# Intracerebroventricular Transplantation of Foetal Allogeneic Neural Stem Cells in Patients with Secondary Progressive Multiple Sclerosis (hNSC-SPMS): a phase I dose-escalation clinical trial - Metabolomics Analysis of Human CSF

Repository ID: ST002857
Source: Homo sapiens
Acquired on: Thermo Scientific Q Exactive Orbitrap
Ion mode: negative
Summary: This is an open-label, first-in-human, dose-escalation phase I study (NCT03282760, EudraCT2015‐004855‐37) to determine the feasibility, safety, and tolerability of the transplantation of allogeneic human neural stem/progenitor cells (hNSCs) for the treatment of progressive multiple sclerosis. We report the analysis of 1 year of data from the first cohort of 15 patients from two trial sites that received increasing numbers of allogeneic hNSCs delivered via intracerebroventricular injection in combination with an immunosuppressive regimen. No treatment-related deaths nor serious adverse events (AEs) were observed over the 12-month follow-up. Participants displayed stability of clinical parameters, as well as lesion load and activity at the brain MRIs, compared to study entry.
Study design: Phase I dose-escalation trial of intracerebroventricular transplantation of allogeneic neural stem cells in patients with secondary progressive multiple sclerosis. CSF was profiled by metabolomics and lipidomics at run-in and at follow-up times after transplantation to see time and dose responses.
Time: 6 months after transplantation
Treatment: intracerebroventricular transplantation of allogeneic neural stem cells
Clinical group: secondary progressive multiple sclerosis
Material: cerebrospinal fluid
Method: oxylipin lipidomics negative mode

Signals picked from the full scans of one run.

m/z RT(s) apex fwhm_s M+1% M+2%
199.1697 277 2.8e4 5 - -
588.3311 277 1.4e5 2 41 -
300.0431 277 1.2e5 2 - -
243.1965 277 1.0e5 3 21 -
425.0712 277 6.0e4 3 - -
317.0544 277 5.0e4 2 - -
524.2783 277 3.1e4 2 - -
365.0347 277 2.8e4 2 - -
297.5805 277 2.7e4 3 - -
433.0120 278 8.7e4 6 36 22
479.0176 278 5.9e4 2 29 -
118.9256 278 2.8e4 19 - -
159.0085 278 2.1e4 4 - -
759.0437 278 7.4e4 3 56 44
645.0661 279 2.6e5 2 52 36
667.0484 279 1.3e5 3 56 36
418.9586 279 1.2e5 2 32 22
689.0929 279 7.6e4 3 62 44
576.9975 279 4.3e4 3 53 36
581.0496 279 4.1e4 3 - -
662.0561 279 3.3e4 2 54 42
713.0530 279 3.0e4 3 64 -
683.0927 279 2.6e4 3 59 -
582.0497 279 2.5e4 3 - -
108.0442 279 2.3e4 18 - -
323.1900 279 1.5e5 3 14 -
335.1901 279 1.4e5 3 21 -
205.1593 279 9.4e4 2 - -
178.0978 279 3.9e4 19 - -
569.0676 279 2.7e4 4 - -
703.1085 279 2.4e4 2 - -
224.0320 280 8.3e4 2 - -
499.0722 280 4.7e4 4 34 -
249.9781 280 2.9e4 18 - -
282.9952 280 1.4e5 6 - -
564.3311 280 1.2e5 2 32 -
537.1143 280 5.7e4 2 42 30
403.0922 280 5.1e4 2 - -
449.0979 280 3.3e4 2 - -
243.0356 280 2.8e4 2 - -
242.9433 280 2.2e4 18 - -
337.1848 280 2.1e4 13 - -
241.0389 281 2.2e5 2 - -
573.0909 281 1.7e5 3 44 62
297.2436 281 9.2e4 17 - -
317.0370 281 5.5e4 3 - -
123.0552 281 5.1e4 20 - -
627.1465 281 4.3e4 2 44 39
379.1891 281 4.1e4 2 - -
399.2753 281 3.9e4 2 - -
242.0379 281 3.1e4 2 - -
283.9944 281 2.3e4 6 - -
153.1024 281 2.5e4 18 - -
527.0208 281 6.1e4 2 44 27
394.1753 281 4.5e4 7 - -
507.0498 281 2.6e4 7 - -
436.9706 281 2.5e4 3 - -
299.2593 282 1.7e5 4 20 -
367.2454 282 2.4e4 8 - -
495.0492 282 2.7e5 2 35 23
327.1802 282 1.3e5 8 - -
449.0436 282 8.7e4 3 38 22
485.0203 282 4.8e4 2 51 72
259.1191 283 4.5e4 2 - -
461.1588 283 2.7e4 3 - -
393.1720 283 1.9e5 8 - -
361.1669 283 5.4e4 3 21 -
389.0413 283 5.0e4 8 - -
383.1432 283 3.8e4 8 - -
158.8922 283 2.4e4 18 - -
161.8931 283 2.2e4 18 - -
493.0698 283 1.6e5 2 46 22
367.2162 283 7.3e4 2 - -
227.0041 283 6.0e4 5 - -
653.3022 283 4.0e4 2 41 -
483.0410 283 3.4e4 2 46 75
327.2544 283 2.8e4 3 - -
328.1838 283 2.7e4 8 - -
171.0191 283 2.2e4 19 - -
229.1442 283 2.1e4 18 - -
160.8918 284 3.7e4 19 - -
499.0723 284 4.8e4 3 39 50
509.1005 285 3.5e4 3 - -
411.2424 285 4.0e4 3 - -
159.8929 285 3.5e4 19 - -
463.2341 285 6.1e4 19 - -
333.1382 285 4.4e4 4 - -
379.1436 285 2.6e4 3 - -
451.0230 286 3.0e4 2 - -
559.0391 286 2.9e4 3 - -
271.2281 286 1.2e5 3 15 -
434.9910 286 3.1e4 2 - -
571.0470 286 2.6e4 2 - -
659.1184 287 1.4e5 2 60 46
525.0413 287 9.0e4 2 41 26
649.0893 287 6.2e4 2 48 64
595.1014 287 2.6e4 2 56 -
522.0829 287 2.7e4 3 - -
313.0424 288 2.6e5 2 - -
493.1240 288 1.8e5 2 39 23
685.1159 288 1.1e5 1 49 -
744.1405 288 4.2e4 2 - -
388.0972 288 3.3e4 1 - -
583.0292 288 2.3e4 3 51 -
387.0613 288 8.5e4 2 - -
613.0757 289 2.3e5 3 - -
527.0204 289 1.6e5 3 - -
505.0520 289 9.8e4 2 - -
135.0469 289 2.7e5 2 - -
307.0349 289 1.8e5 1 - -
433.0119 289 1.2e5 3 - -
436.9699 289 8.9e4 2 - -
221.0486 289 3.1e5 2 - -
325.2169 289 2.2e5 2 - -
118.9611 289 2.1e5 2 - -
540.3313 289 2.1e5 2 - -
103.0387 289 1.8e5 23 - -
137.0263 289 1.8e5 3 - -
120.0554 289 1.2e5 4 - -
127.0500 289 1.1e5 5 - -
267.0540 289 1.0e5 2 - -
133.9848 289 8.4e4 3 - -
239.6700 290 3.1e5 3 - -
210.0660 290 3.0e5 3 - -
224.6714 290 2.7e5 3 - -
240.6646 290 2.0e5 3 - -
169.0336 290 1.8e5 3 - -
242.0386 290 1.7e5 2 - -
431.0329 290 1.7e5 3 - -
284.0852 290 1.6e5 2 - -
207.0870 290 1.2e5 3 - -
147.0292 290 1.2e5 3 - -
225.7568 290 1.1e5 2 - -
165.8161 290 1.1e5 2 - -
299.0511 290 9.9e4 4 - -
168.0188 290 9.8e4 3 - -
206.9961 290 3.2e5 3 - -
282.9948 290 1.9e5 4 - -
168.0434 290 1.1e5 4 - -
271.0127 291 2.4e5 2 - -
377.0386 291 1.7e5 2 - -
706.0553 291 6.4e4 2 - -
443.3487 291 8.3e4 2 - -
593.4542 291 8.1e4 3 - -
657.1580 291 8.1e4 5 - -
307.0348 291 7.2e4 3 - -
115.0388 291 7.2e4 12 - -
285.0825 291 6.3e4 2 - -
553.1468 291 5.1e4 3 - -
659.0273 292 1.0e5 3 - -
257.1754 292 6.4e4 2 - -
238.6766 292 1.7e5 2 - -
505.0516 292 1.0e5 3 - -
614.0763 292 6.9e4 2 - -
583.0292 292 4.5e4 3 - -
203.0595 292 4.3e4 14 - -
707.0565 292 3.4e4 3 - -
315.0579 292 2.3e5 3 15 -
140.0706 292 9.1e4 15 - -
653.3015 292 6.5e4 2 - -
121.0395 292 4.8e4 14 - -
199.1696 292 3.6e4 2 - -
159.9780 292 3.5e4 15 - -
743.1402 292 3.3e4 7 - -
168.1021 292 2.6e4 3 - -
161.8931 292 2.6e4 2 - -
423.0742 293 1.6e5 3 27 57
126.0548 293 6.6e4 25 - -
149.0710 293 6.1e4 2 - -
131.0702 293 5.6e4 10 - -
137.0709 293 5.1e4 25 - -
154.0864 293 5.0e4 15 - -
151.0502 293 4.7e4 1 - -
599.0607 293 4.4e4 2 - -
731.1782 293 3.9e4 6 - -
107.0237 293 3.7e4 2 - -
169.0974 293 3.2e4 24 - -
222.6830 293 2.2e5 2 - -
299.2589 293 1.0e5 3 - -
301.0232 293 9.5e4 5 - -
160.8918 293 4.5e4 15 - -
101.9324 293 4.1e4 7 - -
157.0973 293 3.8e4 8 - -
241.1808 293 3.8e4 23 - -
658.1585 293 2.3e4 13 - -
129.9746 293 2.2e4 6 - -
300.0255 293 1.3e5 7 - -
227.0038 293 1.2e5 3 - -
164.8203 293 9.4e4 3 - -
249.1494 293 6.0e4 3 - -
586.9877 293 5.2e4 2 - -
208.9758 293 3.2e4 2 - -
429.2972 293 3.2e4 2 - -
327.1803 293 3.0e4 3 - -
113.0231 293 2.4e4 6 - -
243.1603 293 2.1e4 10 - -
226.0065 294 2.1e5 3 - -
451.0583 294 5.2e4 2 - -
316.9482 294 4.7e4 3 - -
125.0344 294 3.0e4 14 - -
